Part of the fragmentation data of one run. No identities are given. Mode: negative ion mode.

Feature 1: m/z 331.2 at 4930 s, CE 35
268.3 ... 6; 269.4 ... 2; 287.4 ... 2; 313.3 ... 100; 315.2 ... 6

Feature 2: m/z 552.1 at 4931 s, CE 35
203.7 ... 14; 220.0 ... 23; 222.0 ... 55; 235.1 ... 4; 303.2 ... 5; 454.1 ... 10; 455.2 ... 21; 456.3 ... 100; 484.1 ... 15; 498.1 ... 5; 505.9 ... 20; 507.4 ... 7; 513.5 ... 7; 514.5 ... 11; 516.0 ... 42; 516.8 ... 8; 533.9 ... 30; 534.5 ... 11

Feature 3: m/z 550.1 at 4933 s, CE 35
201.9 ... 15; 219.9 ... 66; 257.9 ... 3; 271.1 ... 4; 339.4 ... 3; 375.9 ... 3; 429.3 ... 3; 454.2 ... 100; 482.5 ... 5; 496.2 ... 3; 498.4 ... 3; 503.4 ... 3; 504.3 ... 12; 505.3 ... 6; 512.3 ... 11; 514.2 ... 49; 532.1 ... 18; 535.3 ... 3

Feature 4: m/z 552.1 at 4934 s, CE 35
202.9 ... 7; 204.0 ... 13; 219.9 ... 24; 221.9 ... 100; 323.7 ... 12; 355.2 ... 12; 454.0 ... 18; 455.2 ... 35; 456.3 ... 66; 483.7 ... 10; 490.3 ... 6; 506.2 ... 28; 507.8 ... 15; 514.3 ... 21; 515.3 ... 10; 516.2 ... 42; 533.3 ... 16; 534.2 ... 16

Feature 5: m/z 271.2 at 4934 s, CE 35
93.0 ... 2; 111.0 ... 8; 171.0 ... 4; 177.1 ... 3; 199.1 ... 5; 207.3 ... 3; 209.3 ... 21; 225.3 ... 17; 227.1 ... 44; 228.1 ... 7; 229.0 ... 6; 232.6 ... 4; 235.0 ... 7; 242.9 ... 2; 251.4 ... 10; 253.2 ... 100; 255.0 ... 13; 256.9 ... 4

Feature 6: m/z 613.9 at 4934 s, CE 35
199.1 ... 48; 235.4 ... 25; 281.9 ... 32; 388.2 ... 30; 412.1 ... 37; 473.5 ... 50; 515.3 ... 24; 518.5 ... 22; 563.3 ... 55; 567.4 ... 42; 568.2 ... 50; 569.6 ... 31; 570.6 ... 50; 575.2 ... 36; 577.5 ... 30; 595.4 ... 63; 596.1 ... 100; 604.9 ... 27

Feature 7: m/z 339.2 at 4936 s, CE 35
183.0 ... 16; 184.0 ... 3; 197.2 ... 2; 271.2 ... 3; 295.5 ... 3; 321.3 ... 100; 322.4 ... 2; 323.3 ... 17

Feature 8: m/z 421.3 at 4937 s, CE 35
151.3 ... 15; 166.7 ... 14; 201.2 ... 14; 276.4 ... 19; 285.5 ... 15; 321.5 ... 28; 325.3 ... 68; 339.4 ... 100; 353.6 ... 18; 357.3 ... 99; 367.4 ... 26; 374.6 ... 19; 375.4 ... 17; 377.3 ... 25; 383.4 ... 21; 384.1 ... 19; 403.2 ... 99; 405.1 ... 30

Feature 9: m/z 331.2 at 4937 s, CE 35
251.4 ... 2; 268.3 ... 4; 287.1 ... 2; 313.3 ... 100; 315.3 ... 3

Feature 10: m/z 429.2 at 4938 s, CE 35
146.9 ... 15; 231.0 ... 16; 243.2 ... 15; 263.2 ... 23; 319.2 ... 16; 325.0 ... 23; 339.4 ... 65; 341.3 ... 70; 343.1 ... 12; 355.4 ... 37; 357.3 ... 12; 361.1 ... 23; 369.2 ... 23; 385.2 ... 21; 391.5 ... 14; 393.4 ... 17; 411.1 ... 100; 412.1 ... 13

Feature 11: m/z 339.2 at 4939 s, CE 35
183.0 ... 14; 271.3 ... 3; 295.2 ... 3; 321.3 ... 100; 323.3 ... 15; 339.3 ... 2

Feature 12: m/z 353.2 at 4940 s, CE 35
183.1 ... 3; 185.2 ... 2; 245.1 ... 3; 251.2 ... 2; 259.3 ... 24; 277.4 ... 2; 283.4 ... 2; 305.3 ... 3; 307.3 ... 2; 309.4 ... 5; 310.5 ... 3; 319.0 ... 2; 335.2 ... 100; 336.0 ... 4; 337.2 ... 26

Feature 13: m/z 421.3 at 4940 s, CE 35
153.0 ... 27; 155.2 ... 9; 171.1 ... 12; 203.0 ... 16; 306.1 ... 15; 325.3 ... 52; 329.5 ... 14; 339.4 ... 23; 341.4 ... 21; 343.3 ... 24; 353.2 ... 25; 357.3 ... 54; 374.8 ... 60; 376.8 ... 15; 377.4 ... 28; 385.3 ... 17; 386.4 ... 9; 403.3 ... 100

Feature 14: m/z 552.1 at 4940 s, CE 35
203.9 ... 27; 220.0 ... 26; 220.9 ... 10; 221.9 ... 100; 282.0 ... 8; 405.2 ... 8; 454.2 ... 14; 455.3 ... 63; 456.2 ... 95; 492.3 ... 9; 506.3 ... 24; 507.2 ... 12; 514.1 ... 13; 516.2 ... 54; 517.4 ... 9; 533.3 ... 21; 534.2 ... 13; 537.1 ... 9

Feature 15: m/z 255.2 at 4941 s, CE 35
92.9 ... 3; 153.0 ... 4; 167.1 ... 6; 181.3 ... 9; 195.3 ... 4; 209.3 ... 6; 211.2 ... 100; 219.0 ... 4; 220.0 ... 3; 227.5 ... 3; 237.1 ... 96; 238.1 ... 5; 239.1 ... 3

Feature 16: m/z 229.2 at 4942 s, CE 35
74.7 ... 10; 92.9 ... 7; 128.7 ... 11; 141.1 ... 5; 157.0 ... 4; 167.3 ... 6; 169.3 ... 6; 170.2 ... 5; 183.2 ... 58; 185.2 ... 24; 186.0 ... 4; 191.1 ... 3; 201.1 ... 7; 209.4 ... 3; 211.1 ... 100; 213.0 ... 37; 228.9 ... 2

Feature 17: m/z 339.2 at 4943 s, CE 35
183.0 ... 12; 184.0 ... 2; 295.1 ... 8; 321.2 ... 100; 323.3 ... 21

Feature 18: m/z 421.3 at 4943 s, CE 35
212.6 ... 4; 259.1 ... 3; 317.0 ... 5; 321.0 ... 3; 325.4 ... 9; 339.3 ... 11; 341.3 ... 4; 352.8 ... 4; 357.3 ... 62; 364.8 ... 3; 375.0 ... 33; 377.1 ... 12; 378.2 ... 3; 384.4 ... 3; 385.2 ... 28; 386.3 ... 4; 392.6 ... 4; 403.3 ... 100

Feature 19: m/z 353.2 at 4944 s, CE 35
259.2 ... 22; 277.3 ... 2; 285.1 ... 4; 309.4 ... 5; 315.2 ... 5; 319.5 ... 2; 335.3 ... 100; 336.4 ... 4; 337.3 ... 31; 353.4 ... 2

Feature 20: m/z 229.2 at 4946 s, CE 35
87.0 ... 3; 93.1 ... 4; 124.8 ... 3; 129.0 ... 4; 155.0 ... 8; 156.9 ... 6; 159.4 ... 4; 167.1 ... 13; 169.1 ... 4; 183.1 ... 38; 185.0 ... 38; 187.1 ... 3; 193.0 ... 14; 201.2 ... 8; 209.1 ... 18; 211.0 ... 100; 213.0 ... 16; 229.3 ... 5

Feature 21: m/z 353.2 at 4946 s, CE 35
199.2 ... 2; 259.3 ... 20; 285.2 ... 6; 289.2 ... 4; 291.5 ... 3; 309.3 ... 6; 315.9 ... 3; 318.1 ... 2; 326.3 ... 2; 335.3 ... 100; 337.2 ... 25

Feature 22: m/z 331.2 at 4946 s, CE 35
287.2 ... 3; 313.3 ... 100; 315.2 ... 2

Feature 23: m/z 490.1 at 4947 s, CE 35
223.4 ... 3; 258.9 ... 4; 331.4 ... 2; 341.1 ... 3; 343.1 ... 4; 389.2 ... 4; 402.1 ... 2; 417.1 ... 3; 433.2 ... 3; 444.3 ... 3; 446.1 ... 4; 452.3 ... 8; 454.2 ... 100; 455.2 ... 6; 459.0 ... 2; 471.8 ... 4; 472.5 ... 10; 485.8 ... 2

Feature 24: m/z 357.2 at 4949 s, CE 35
215.2 ... 3; 257.2 ... 2; 269.3 ... 2; 271.2 ... 2; 273.2 ... 2; 285.1 ... 3; 299.2 ... 3; 315.2 ... 2; 323.3 ... 13; 339.3 ... 100; 341.2 ... 16

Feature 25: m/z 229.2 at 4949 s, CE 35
75.0 ... 8; 114.9 ... 4; 130.6 ... 5; 156.9 ... 4; 167.0 ... 23; 169.1 ... 14; 183.2 ... 100; 185.0 ... 37; 193.2 ... 6; 199.0 ... 4; 200.6 ... 2; 202.9 ... 3; 209.0 ... 9; 211.1 ... 89; 212.2 ... 5; 213.3 ... 7

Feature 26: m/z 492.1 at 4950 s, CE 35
255.3 ... 7; 270.8 ... 13; 286.0 ... 5; 424.4 ... 5; 446.3 ... 14; 447.3 ... 3; 448.8 ... 11; 454.3 ... 30; 455.3 ... 14; 456.3 ... 100; 473.5 ... 14; 478.0 ... 6

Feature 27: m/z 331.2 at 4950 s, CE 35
295.4 ... 2; 313.3 ... 100

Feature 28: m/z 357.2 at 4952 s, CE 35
215.3 ... 2; 243.1 ... 4; 255.3 ... 2; 257.3 ... 3; 285.3 ... 5; 313.3 ... 4; 315.3 ... 2; 323.2 ... 11; 339.3 ... 100; 341.2 ... 17

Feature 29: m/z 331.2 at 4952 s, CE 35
268.3 ... 3; 295.2 ... 2; 313.3 ... 100

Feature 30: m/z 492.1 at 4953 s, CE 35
207.0 ... 3; 293.2 ... 3; 322.2 ... 4; 373.3 ... 3; 420.2 ... 4; 423.7 ... 3; 445.3 ... 8; 446.4 ... 9; 448.2 ... 4; 449.4 ... 4; 454.3 ... 57; 455.3 ... 10; 456.3 ... 100; 457.1 ... 4; 464.2 ... 3; 473.8 ... 22; 475.0 ... 4; 477.3 ... 3

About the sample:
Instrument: LTQ-FT (Thermo Fisher Scientific)
Sample: blank or medium control
Data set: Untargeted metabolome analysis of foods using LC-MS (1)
